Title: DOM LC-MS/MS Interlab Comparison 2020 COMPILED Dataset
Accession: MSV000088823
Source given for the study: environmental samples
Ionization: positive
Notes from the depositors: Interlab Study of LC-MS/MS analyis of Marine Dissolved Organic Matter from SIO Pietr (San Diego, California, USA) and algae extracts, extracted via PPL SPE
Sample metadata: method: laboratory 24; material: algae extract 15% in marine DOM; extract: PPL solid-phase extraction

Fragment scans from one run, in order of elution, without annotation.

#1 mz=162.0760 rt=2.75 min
Dominant, >25%:
130.086, 102.055, 162.076, 116.071, 84.044, 144.066, 130.050
Intermediate, 5-25%:
88.039, 112.076, 72.044, 60.045, 139.001, 145.050, 144.102, 86.060, 84.960, 100.048, 144.033, 85.065, 127.075, 74.060, 113.060, 85.029, 134.035, 68.050, 126.055, 152.046, 118.086, 96.045, 120.020, 84.081, 99.044, 103.039, 157.012
Minor, <5%:
71.049, 139.027

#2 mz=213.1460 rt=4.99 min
Dominant, >25%:
213.146
Intermediate, 5-25%:
96.922, 69.070, 195.138, 194.925, 83.085, 153.066, 57.070, 97.101, 177.163, 121.101, 85.101, 107.086
Minor, <5%:
85.028, 97.065, 81.070, 144.987, 196.061, 135.117, 79.021, 139.076, 111.117, 73.028, 177.127, 80.948, 70.065, 111.080, 149.097, 109.065, 99.044, 193.092, 95.086, 109.102, 135.081, 209.244, 195.100

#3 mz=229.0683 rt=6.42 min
Dominant, >25%:
229.069
Intermediate, 5-25%:
95.086, 147.065, 83.086, 123.080, 89.060, 141.091, 111.044
Minor, <5%:
183.138, 55.054, 129.055, 71.085, 151.076, 109.101, 71.049, 163.018, 70.065, 69.070, 57.070, 149.039, 211.107, 115.076, 152.071, 85.101, 101.060, 97.065, 169.097, 183.113, 109.065, 197.042, 211.059, 81.070, 67.054, 103.076, 173.029, 156.037

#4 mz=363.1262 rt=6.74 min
Dominant, >25%:
363.125
Minor, <5%:
201.074, 345.163, 331.150, 128.071, 84.044, 194.081, 110.060, 345.145, 345.108, 331.099, 251.047, 187.058, 217.238, 185.079, 142.086, 144.066, 217.068, 134.060, 313.140, 126.055, 138.055, 193.097, 215.089, 70.065, 235.108, 116.071, 111.044, 136.076, 303.134, 84.081, 83.049, 98.060, 253.118, 99.044, 86.060

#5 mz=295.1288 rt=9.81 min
Dominant, >25%:
295.131, 235.108
Intermediate, 5-25%:
277.121, 231.102, 277.107, 263.102, 249.112, 120.081, 180.102, 189.091, 203.107, 249.076, 263.067, 175.075, 278.103, 161.096, 250.108, 217.086, 277.071, 203.070, 207.102, 221.081, 177.091, 213.091, 205.086, 263.139, 175.087, 206.118, 159.117, 235.096, 249.124, 278.139, 147.081, 232.097, 124.076, 161.060

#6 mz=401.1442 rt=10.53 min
Dominant, >25%:
323.111, 337.128, 305.102, 319.118, 259.097, 231.102, 365.123, 347.113, 337.092, 365.085, 291.123, 217.087, 72.081, 215.107, 355.101, 263.091, 277.108, 291.086, 86.097, 191.071, 333.097, 173.097, 287.092, 233.117, 233.082, 177.091, 271.096, 301.107, 273.113, 187.076, 245.081, 305.065, 351.107, 221.081, 187.112, 203.071

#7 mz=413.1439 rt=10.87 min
Dominant, >25%:
349.127, 377.122, 331.117, 395.131, 303.122, 289.107, 335.110, 317.101, 363.104, 243.102, 349.090, 303.086, 377.087, 367.138, 299.092, 331.083, 257.080, 271.097, 231.101, 273.112, 189.091, 321.134, 201.091, 187.075, 217.086, 229.086, 381.120, 345.097, 275.091, 215.107, 225.091, 307.118, 239.107, 395.097, 359.112, 245.117

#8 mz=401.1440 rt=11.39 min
Dominant, >25%:
337.128, 365.123, 305.102, 319.117, 259.096, 86.096, 323.111, 277.106, 217.086, 287.091, 347.112, 273.113, 383.131, 333.097, 231.102, 351.107, 205.086, 291.086, 203.070, 213.090, 309.096, 323.076, 245.081, 295.117, 263.092, 233.081, 191.070, 249.112, 215.070, 235.096, 291.123, 251.091, 259.060, 159.081, 269.081, 243.102

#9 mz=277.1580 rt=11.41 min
Dominant, >25%:
277.155, 235.169, 217.086, 231.101, 259.109, 189.091, 104.053, 245.092
Intermediate, 5-25%:
203.107, 233.128, 120.081, 217.097, 259.094, 166.086, 146.118, 231.113, 232.097, 259.133, 260.091, 175.076, 161.096, 203.071, 159.117, 231.138, 213.091, 171.080, 232.133, 245.129, 201.102, 171.117, 199.075, 185.096, 187.112, 131.086, 130.086, 259.145

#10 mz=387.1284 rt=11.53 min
Dominant, >25%:
291.086, 323.111, 369.116, 305.101, 309.097, 337.092, 219.102, 235.097, 189.091, 231.101, 245.081, 263.092, 86.096, 221.081, 273.112, 201.091, 351.107, 259.097, 305.139, 227.107, 147.092, 277.107, 319.118, 203.071, 295.117, 193.086, 163.075, 291.123, 217.086, 231.066, 341.122, 249.076, 177.091, 333.134, 209.081, 369.142

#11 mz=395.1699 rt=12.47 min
Dominant, >25%:
377.123, 377.160, 349.127, 317.101, 359.148, 331.116, 331.153, 303.121, 271.096, 359.112, 257.117, 299.091, 289.106, 243.101, 299.128, 215.107, 285.113, 335.111, 271.133, 313.107, 313.143, 349.162, 227.106, 201.091, 363.158, 363.118, 257.081, 345.095, 317.138, 231.102, 243.138, 229.086, 187.076, 199.111, 213.091, 341.138

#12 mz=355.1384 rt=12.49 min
Dominant, >25%:
337.127, 277.107, 291.123, 231.102, 285.010, 91.057, 319.118, 259.097, 309.132, 355.135, 86.096, 189.091, 305.101, 263.091, 249.112, 217.086, 273.112, 295.117, 203.107, 263.128, 197.117, 235.097, 323.112, 213.091, 245.117, 203.070, 191.107, 217.123, 319.154, 207.102, 287.091, 163.075, 245.081, 161.096, 187.112, 215.107

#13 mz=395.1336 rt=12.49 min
Dominant, >25%:
377.123, 377.161, 349.127, 363.117, 395.138, 317.101, 331.117, 271.096, 257.117, 289.107, 243.102, 331.153, 359.148, 359.111, 317.136, 299.092, 303.123, 313.144, 215.107, 227.107, 271.133, 299.127, 335.113, 257.081, 363.158, 285.112, 213.091, 229.123, 285.149, 201.091, 245.117, 229.086, 313.108, 341.138, 289.143, 185.096

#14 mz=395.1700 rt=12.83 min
Dominant, >25%:
377.123, 377.159, 395.176, 359.149, 252.092, 349.127, 331.153, 289.106, 317.101, 331.116, 313.143, 257.117, 317.136, 271.096, 335.111, 299.091, 271.133, 303.120, 359.112, 299.128, 243.102, 285.111, 349.164, 363.108, 243.138, 257.081, 227.107, 215.107, 229.086, 229.123, 231.102, 285.149, 345.131, 199.112, 213.091, 345.095

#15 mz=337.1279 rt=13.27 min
Dominant, >25%:
337.124, 291.122, 319.152, 319.117, 231.102, 259.096, 273.112, 277.107, 217.086, 273.148, 301.143, 203.107, 245.117, 259.133, 213.091, 187.112, 217.122, 305.099, 291.159, 189.091, 173.096
Intermediate, 5-25%:
245.080, 301.107, 231.138, 215.107, 249.112, 145.101, 287.091, 171.117, 159.117, 227.106, 157.101, 175.075, 199.075, 185.096, 203.070

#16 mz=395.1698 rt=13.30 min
Dominant, >25%:
377.158, 317.138, 317.102, 331.153, 359.148, 377.122, 395.176, 349.128, 331.116, 271.132, 271.096, 349.164, 289.107, 299.128, 303.121, 335.111, 313.143, 229.123, 285.112, 257.117, 345.132, 243.102, 289.144, 213.091, 215.107, 299.091, 199.112, 327.123, 335.149, 363.104, 229.086, 285.148, 345.096, 227.107, 359.114, 201.091

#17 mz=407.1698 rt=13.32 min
Dominant, >25%:
407.174, 389.160, 389.124, 343.154, 371.148, 361.127, 329.137, 361.164, 347.111, 301.143, 283.133, 287.127, 311.127, 301.106, 269.117, 357.132, 255.101, 273.112, 325.143, 343.118, 347.150, 283.096, 329.100, 315.158, 241.122, 297.112, 255.138, 227.107
Intermediate, 5-25%:
213.091, 297.149, 163.075, 231.102, 315.120, 333.132, 211.112, 199.112

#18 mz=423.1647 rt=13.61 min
Dominant, >25%:
405.155, 423.168, 345.132, 327.123, 359.148, 387.144, 285.112, 299.128, 377.159, 373.129, 317.138, 405.118, 331.116, 331.152, 363.142, 239.107, 313.143, 243.102, 317.103, 359.112, 391.142, 271.133, 257.117, 313.106, 303.122, 405.192, 267.102, 355.117, 229.086, 215.107, 227.107, 271.097, 299.092, 229.123, 241.123, 213.091

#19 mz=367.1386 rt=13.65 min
Dominant, >25%:
349.128, 289.107, 367.136, 349.164, 321.133, 275.128, 243.102, 275.164, 261.112, 303.122, 215.107, 331.153, 303.159, 307.116, 335.109, 317.101, 271.096, 201.091, 229.123, 247.096, 275.091, 229.086, 289.144, 331.117, 321.168, 217.123, 203.107, 219.102, 257.117, 271.133, 317.137, 245.117, 243.138, 173.096, 189.091, 205.086

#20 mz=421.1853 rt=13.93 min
Dominant, >25%:
421.189, 403.140, 403.176, 343.115, 375.144, 357.169, 297.112, 329.137, 315.122, 385.163, 389.124, 361.127, 357.130, 269.117, 227.107, 343.150, 311.127, 325.141, 283.133, 375.180, 255.102, 241.123, 297.149, 371.148, 283.096, 215.107, 299.127, 287.127, 315.158, 239.107, 371.111, 213.091, 361.165, 301.144, 339.159, 301.107

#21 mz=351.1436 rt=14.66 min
Dominant, >25%:
351.142, 333.169, 273.112, 333.133, 305.138, 245.117, 291.122, 287.128, 231.102, 319.116, 259.133, 305.174, 227.107, 315.159, 287.164, 213.091, 273.148, 301.106, 203.107, 157.101, 259.097, 301.143, 217.122, 245.154, 291.159, 255.102, 217.086, 241.122
Intermediate, 5-25%:
187.112, 231.138, 189.091, 229.122, 213.128, 315.123, 199.112, 263.128

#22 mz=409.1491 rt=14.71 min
Dominant, >25%:
391.175, 409.147, 391.139, 331.153, 331.118, 377.121, 359.149, 363.144, 313.144, 349.128, 377.160, 285.148, 373.165, 317.137, 271.096, 257.117, 271.133, 345.170, 285.112, 359.112, 345.132, 303.122, 299.128, 363.180, 313.107, 229.123, 215.107, 289.107, 227.107, 243.102, 199.112, 201.091, 289.143, 261.113, 349.165, 341.139

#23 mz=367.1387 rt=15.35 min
Dominant, >25%:
289.144, 349.164, 367.136, 289.107, 335.148, 307.154, 303.159, 275.128, 335.112, 307.117, 317.138, 215.107, 321.168, 331.154, 229.086, 201.091, 229.122, 271.133, 257.117, 261.113, 243.138, 321.133, 275.092, 317.102, 247.133, 243.102, 247.097, 349.128, 219.102, 303.122, 271.097, 159.080, 203.107, 233.117, 261.149, 173.096

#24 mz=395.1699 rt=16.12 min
Dominant, >25%:
317.138, 363.143, 209.115, 377.159, 395.168, 257.117, 303.122, 289.143, 285.112, 345.133, 275.128, 335.148, 229.123, 215.107, 299.128, 271.133, 243.138, 243.102, 345.169, 331.154, 285.149, 377.195, 349.164, 303.159, 317.174, 257.153, 359.186, 331.119, 211.112, 299.164, 363.180, 239.107, 261.112, 271.097, 201.091, 203.107

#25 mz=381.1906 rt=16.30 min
Dominant, >25%:
363.180, 349.127, 303.159, 331.154, 303.123, 215.107, 321.133, 275.128, 201.091, 243.102, 285.149, 289.144, 349.165, 271.097, 271.133, 229.123, 261.112, 243.138, 289.107, 363.143, 381.187, 257.154, 317.138, 307.153, 187.112, 331.119, 257.118, 275.164, 317.174, 173.096, 345.169, 203.107, 261.149, 247.133, 335.186, 201.128

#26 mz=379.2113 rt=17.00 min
Dominant, >25%:
301.144, 361.201, 329.174, 319.153, 347.149, 287.164, 361.164, 329.139, 259.134, 287.128, 283.133, 379.212, 245.118, 301.179, 241.122, 255.138, 273.148, 227.107, 269.118, 120.081, 347.184, 333.170, 315.158, 217.122, 213.128, 305.139, 185.097, 171.117, 283.170, 273.113, 203.107, 243.138, 319.118, 199.112, 227.143, 187.112

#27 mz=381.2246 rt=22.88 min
Dominant, >25%:
381.225
Intermediate, 5-25%:
95.086, 265.253, 219.189, 109.101, 83.086, 225.109
Minor, <5%:
81.070, 69.070, 121.102, 219.178, 210.823, 200.207, 149.133, 152.893

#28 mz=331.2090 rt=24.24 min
Dominant, >25%:
331.209
Minor, <5%:
98.984, 91.129, 60.969, 164.157

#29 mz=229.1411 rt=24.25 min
Dominant, >25%:
229.142
Intermediate, 5-25%:
215.164, 161.133, 216.166, 95.086, 83.885
Minor, <5%:
83.103

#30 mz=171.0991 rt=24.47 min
Dominant, >25%:
171.099
Minor, <5%:
72.044, 89.071, 83.086, 154.087, 113.135, 106.944, 62.987
